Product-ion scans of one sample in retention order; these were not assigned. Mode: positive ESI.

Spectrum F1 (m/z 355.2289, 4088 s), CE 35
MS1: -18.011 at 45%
+++, over 30%:
326.3989,337.2000
++, 5 to 30%:
313.7266,319.3356
+, up to 5%:
267.1248,331.3185

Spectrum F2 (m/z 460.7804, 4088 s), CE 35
+++, over 30%:
414.3745,419.0643,442.1739,443.3302
++, 5 to 30%:
337.9160,397.4107,415.3941,417.2478,425.4156,440.5357

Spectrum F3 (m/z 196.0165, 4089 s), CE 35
+++, over 30%:
138.1086,155.0092
++, 5 to 30%:
124.0830,138.9705,151.1936,151.8961,167.1670,177.1208,178.0741,184.1211

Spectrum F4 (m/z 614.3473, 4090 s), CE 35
+++, over 30%:
572.5036,578.4861,595.6131,596.4379
++, 5 to 30%:
311.3176,338.7791,483.9518,547.4225,593.9592,600.9431

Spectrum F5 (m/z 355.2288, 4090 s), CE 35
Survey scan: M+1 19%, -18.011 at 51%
+++, over 30%:
326.3981,337.2075
++, 5 to 30%:
313.7990
+, up to 5%:
243.2672,267.0482,319.2774,331.6698

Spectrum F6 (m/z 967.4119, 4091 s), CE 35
+++, over 30%:
450.4287,684.1891,733.0668,752.7152,770.8727,921.1119,931.1735,936.6783,945.0542,964.4485

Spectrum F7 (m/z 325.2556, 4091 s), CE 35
+++, over 30%:
268.2423,269.2004,307.2148
++, 5 to 30%:
247.2884
+, up to 5%:
109.0010,183.1850,211.1873,213.0972,267.2978,289.1594

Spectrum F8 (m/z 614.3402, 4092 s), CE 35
+++, over 30%:
595.2358,596.2655
++, 5 to 30%:
239.0936,560.8167,561.6285,568.3840,577.8121,597.3225,602.8212,605.1143

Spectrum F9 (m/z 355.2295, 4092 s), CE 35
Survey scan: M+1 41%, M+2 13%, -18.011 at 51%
+++, over 30%:
326.4049,337.3912
++, 5 to 30%:
313.2038,313.8910
+, up to 5%:
243.2730,261.1797,267.1448,331.3125,338.3539

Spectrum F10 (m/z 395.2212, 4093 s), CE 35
+++, over 30%:
377.3386
+, up to 5%:
335.2465,349.3925,358.9942,385.8809

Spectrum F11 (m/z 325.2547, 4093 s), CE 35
+++, over 30%:
269.1880,307.2018
++, 5 to 30%:
247.1971,268.2334
+, up to 5%:
143.0421,169.0018,172.9815,213.2112,225.1556,283.1538

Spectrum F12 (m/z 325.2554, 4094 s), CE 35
+++, over 30%:
268.1622,269.2905,307.1696
++, 5 to 30%:
247.3097
+, up to 5%:
95.0829,169.1310,171.1522,183.1644,213.2349,289.2920

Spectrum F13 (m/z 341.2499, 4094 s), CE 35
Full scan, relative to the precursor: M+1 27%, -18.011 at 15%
+++, over 30%:
323.2494,324.3407
+, up to 5%:
109.0090,121.1292,135.0780,146.9953,149.0870,160.9545,247.1799,301.0880

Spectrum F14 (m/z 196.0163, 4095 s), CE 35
+++, over 30%:
137.9772,154.9332
++, 5 to 30%:
137.0721,138.9873,151.9566,172.8003,177.1799,178.1828
+, up to 5%:
109.9849,133.1051

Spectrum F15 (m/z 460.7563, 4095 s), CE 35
+++, over 30%:
397.1758,442.3098,443.3126
++, 5 to 30%:
337.3059,414.2453,415.1049,416.1657,419.7773,424.3568,425.3293

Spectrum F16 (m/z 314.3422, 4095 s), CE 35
+++, over 30%:
286.3516,296.3265
++, 5 to 30%:
272.7389
+, up to 5%:
268.0997,297.3549

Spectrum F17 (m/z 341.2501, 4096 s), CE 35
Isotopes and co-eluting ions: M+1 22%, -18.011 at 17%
+++, over 30%:
323.2715
+, up to 5%:
121.1089,135.1441,149.1811,160.9607,247.2668,305.2475,312.3413

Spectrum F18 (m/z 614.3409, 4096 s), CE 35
+++, over 30%:
595.5849,596.4589,597.4009
++, 5 to 30%:
264.9185,296.9923,475.4312,540.8372,567.9228,574.7078,594.2797

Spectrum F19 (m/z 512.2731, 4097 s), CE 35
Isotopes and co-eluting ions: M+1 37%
+++, over 30%:
465.9773,470.6517,493.6528,494.4763,495.4143,503.1514
++, 5 to 30%:
476.2149,480.8530,492.2366,498.2657

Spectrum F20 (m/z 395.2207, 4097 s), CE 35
+++, over 30%:
377.2972
+, up to 5%:
269.2900,283.2186,335.3021

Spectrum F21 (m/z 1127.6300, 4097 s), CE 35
+++, over 30%:
757.6157,1090.5634,1109.2195,1111.7505,1117.0457,1119.3793

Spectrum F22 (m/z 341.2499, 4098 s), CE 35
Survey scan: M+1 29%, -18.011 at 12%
+++, over 30%:
323.2645
+, up to 5%:
109.0687,121.1089,135.1258,161.0797,305.2511

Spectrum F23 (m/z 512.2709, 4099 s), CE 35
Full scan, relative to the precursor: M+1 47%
+++, over 30%:
494.2297,495.0676
++, 5 to 30%:
354.1489,432.3016,437.2601,438.2993,466.2950,493.3917,498.2308,503.4001

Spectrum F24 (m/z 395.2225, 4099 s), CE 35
+++, over 30%:
377.3429
+, up to 5%:
337.2512,359.2607,374.6881

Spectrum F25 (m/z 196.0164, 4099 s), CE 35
+++, over 30%:
138.0242,155.0029
++, 5 to 30%:
111.0636,137.0918,139.0687,151.9896,177.1553,178.0993
+, up to 5%:
81.0536,132.9579

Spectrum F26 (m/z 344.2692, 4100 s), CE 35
+++, over 30%:
325.3438,326.2873

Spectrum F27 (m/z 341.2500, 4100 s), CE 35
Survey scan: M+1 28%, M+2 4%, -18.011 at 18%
+++, over 30%:
323.2847
++, 5 to 30%:
247.2833
+, up to 5%:
109.0486,121.1124,135.0917,305.3143

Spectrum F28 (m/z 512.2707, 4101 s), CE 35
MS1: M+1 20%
+++, over 30%:
466.0251,476.9995,494.2158
++, 5 to 30%:
237.9599,426.1116,429.4934,445.8147,473.7057,482.9915,495.4722

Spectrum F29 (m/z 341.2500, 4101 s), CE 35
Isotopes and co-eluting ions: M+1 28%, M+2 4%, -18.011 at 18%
+++, over 30%:
323.2339,324.3140
+, up to 5%:
121.1351,135.0112,147.1065,149.1189,175.1300,247.2127,248.1500,305.3004

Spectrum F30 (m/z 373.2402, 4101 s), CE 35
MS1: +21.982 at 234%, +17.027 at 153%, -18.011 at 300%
+++, over 30%:
354.3263,355.2863
++, 5 to 30%:
203.0420,279.2832,312.1409,331.7574,337.2289,356.3117,357.0192,364.3242

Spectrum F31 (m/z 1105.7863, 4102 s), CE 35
+++, over 30%:
441.0828,451.8045,561.5375,855.6620,875.1594,980.2102,1023.7074,1086.0500,1087.7849
++, 5 to 30%:
1056.6200

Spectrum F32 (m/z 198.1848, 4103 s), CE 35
+++, over 30%:
69.0536,81.0258,83.0369,95.0806,97.0522,100.0878,107.0956,114.0834,121.1128,157.0265

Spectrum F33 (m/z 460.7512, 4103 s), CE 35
+++, over 30%:
442.2567,443.2834
++, 5 to 30%:
332.2721,341.4099,397.2070,398.3709,413.4473,415.7424,417.1299,419.1681

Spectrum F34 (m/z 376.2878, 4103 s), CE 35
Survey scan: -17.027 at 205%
+++, over 30%:
334.9521,341.3800,358.2639,359.2166,367.3969
++, 5 to 30%:
293.1151,312.9394,327.3061,329.7665,352.8916

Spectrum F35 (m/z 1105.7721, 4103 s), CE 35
+++, over 30%:
699.8175,712.0267,852.2285,933.8231,971.9235,996.8679,1059.5198,1066.8954,1096.8438
++, 5 to 30%:
1090.8364

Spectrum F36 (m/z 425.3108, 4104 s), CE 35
+++, over 30%:
406.6731,407.3571
++, 5 to 30%:
253.1407,267.3253,331.3034,337.2424,365.2424,367.1341,383.7219,408.3368

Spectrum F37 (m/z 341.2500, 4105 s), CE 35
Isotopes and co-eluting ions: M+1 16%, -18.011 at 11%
+++, over 30%:
325.2889
++, 5 to 30%:
314.3924
+, up to 5%:
307.1813,315.3775

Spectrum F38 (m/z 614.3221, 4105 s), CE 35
+++, over 30%:
553.5245,595.7579,596.4923,597.4908
++, 5 to 30%:
325.3238,452.9319,480.3472,548.7136,551.5366,604.4929

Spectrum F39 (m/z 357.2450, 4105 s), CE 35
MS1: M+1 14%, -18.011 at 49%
+++, over 30%:
339.3251
++, 5 to 30%:
321.3956
+, up to 5%:
297.2870,315.7491,320.7576

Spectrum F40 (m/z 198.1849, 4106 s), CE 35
+++, over 30%:
68.9685,80.9896,82.9193,93.0496,95.0875,97.0896,100.0662,107.0542,111.0065,121.0596

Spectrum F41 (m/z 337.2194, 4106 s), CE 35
+++, over 30%:
319.2536
++, 5 to 30%:
279.2689,295.2896,301.3753,309.3114
+, up to 5%:
131.0347,209.0259,225.1093,227.2116,265.2445

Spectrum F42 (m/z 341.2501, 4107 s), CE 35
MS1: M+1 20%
+++, over 30%:
325.3064
++, 5 to 30%:
314.3854,324.3519

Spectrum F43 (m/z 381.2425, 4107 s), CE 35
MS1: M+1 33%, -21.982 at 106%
+++, over 30%:
363.3114
+, up to 5%:
223.2017,255.1146,321.3484,339.7615,360.3144,372.3822

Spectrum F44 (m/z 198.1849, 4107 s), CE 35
+++, over 30%:
69.0809,81.0462,82.9839,93.0159,95.0489,97.0015,100.0073,106.9481,111.0417,121.0284

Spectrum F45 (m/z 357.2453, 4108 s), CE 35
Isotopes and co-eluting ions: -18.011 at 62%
+++, over 30%:
339.3308
++, 5 to 30%:
245.2061,321.3178
+, up to 5%:
263.2576,315.7935

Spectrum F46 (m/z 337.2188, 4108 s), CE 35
+++, over 30%:
319.2684
++, 5 to 30%:
172.9352,227.1691,243.1371,279.1944,309.2549
+, up to 5%:
117.1173,145.1900,195.1340,225.1547

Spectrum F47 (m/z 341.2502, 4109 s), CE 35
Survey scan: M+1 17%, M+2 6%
+++, over 30%:
325.3288
+, up to 5%:
307.2079,315.3725

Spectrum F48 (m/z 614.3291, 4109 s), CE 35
+++, over 30%:
595.6119,596.3047
++, 5 to 30%:
509.5639,565.5668,567.2532,568.3746,573.3818,583.6984,597.3132,609.6386

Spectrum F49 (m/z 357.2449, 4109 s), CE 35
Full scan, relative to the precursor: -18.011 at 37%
+++, over 30%:
338.6533,339.3425
++, 5 to 30%:
321.3317,340.3537
+, up to 5%:
245.1867,315.7896,328.4023

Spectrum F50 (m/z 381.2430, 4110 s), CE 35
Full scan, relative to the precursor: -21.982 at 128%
+++, over 30%:
363.2632
+, up to 5%:
265.2870,307.3008,323.1582,330.2592,337.2010,339.8927,344.7709,364.2440

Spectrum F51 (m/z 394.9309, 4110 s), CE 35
+++, over 30%:
377.3283
+, up to 5%:
284.9739,300.8629,349.3601

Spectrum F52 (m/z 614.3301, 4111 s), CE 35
+++, over 30%:
595.4335,596.4100,597.3163
++, 5 to 30%:
342.2485,415.2487,425.0883,542.3186,553.5227,558.2112,581.7844

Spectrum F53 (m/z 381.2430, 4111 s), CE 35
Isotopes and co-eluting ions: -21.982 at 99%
+++, over 30%:
362.7762,363.4467
++, 5 to 30%:
335.3762,340.0379,345.3915
+, up to 5%:
209.1325,227.2872,309.0944,361.0954,364.3786

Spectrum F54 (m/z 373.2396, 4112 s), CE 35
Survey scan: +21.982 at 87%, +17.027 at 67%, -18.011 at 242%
+++, over 30%:
326.2315,355.3049
++, 5 to 30%:
225.2694,279.3472,310.3477,312.3433,327.2158,337.0179,340.2058,364.3873

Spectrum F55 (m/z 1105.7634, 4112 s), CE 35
+++, over 30%:
973.1279,1074.6049,1086.8768
++, 5 to 30%:
735.8126,789.5295,795.7435,828.3757,852.7421,1049.8643,1088.0304

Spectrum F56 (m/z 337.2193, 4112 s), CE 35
+++, over 30%:
319.2612
++, 5 to 30%:
171.1325,213.1054,227.0657,279.2122,295.3158,301.3569,309.3512
+, up to 5%:
293.0807,318.2498

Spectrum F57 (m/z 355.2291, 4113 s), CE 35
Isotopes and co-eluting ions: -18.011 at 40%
+++, over 30%:
337.2985
++, 5 to 30%:
313.7230,327.4077
+, up to 5%:
243.1270,261.2022,267.1067,331.6875

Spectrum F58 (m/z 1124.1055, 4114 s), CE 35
+++, over 30%:
965.6077,981.8785,1059.1033,1060.8074,1065.0016
++, 5 to 30%:
869.2559,896.3829,991.0784,992.1609

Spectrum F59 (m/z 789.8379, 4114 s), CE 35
+++, over 30%:
771.0721,772.1767
++, 5 to 30%:
534.4063,603.8372,622.0004,641.5201,646.1791,702.5085,712.3203,753.3996

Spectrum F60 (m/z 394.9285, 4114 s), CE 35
+++, over 30%:
377.2903
++, 5 to 30%:
376.3859
+, up to 5%:
297.2302,300.3363,301.3409,337.3891,348.3800,349.3595,351.1945

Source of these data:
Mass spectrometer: LTQ-FT (Thermo Fisher Scientific)
This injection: a blank or control run
Study: LC-MS analysis of parsley
Repository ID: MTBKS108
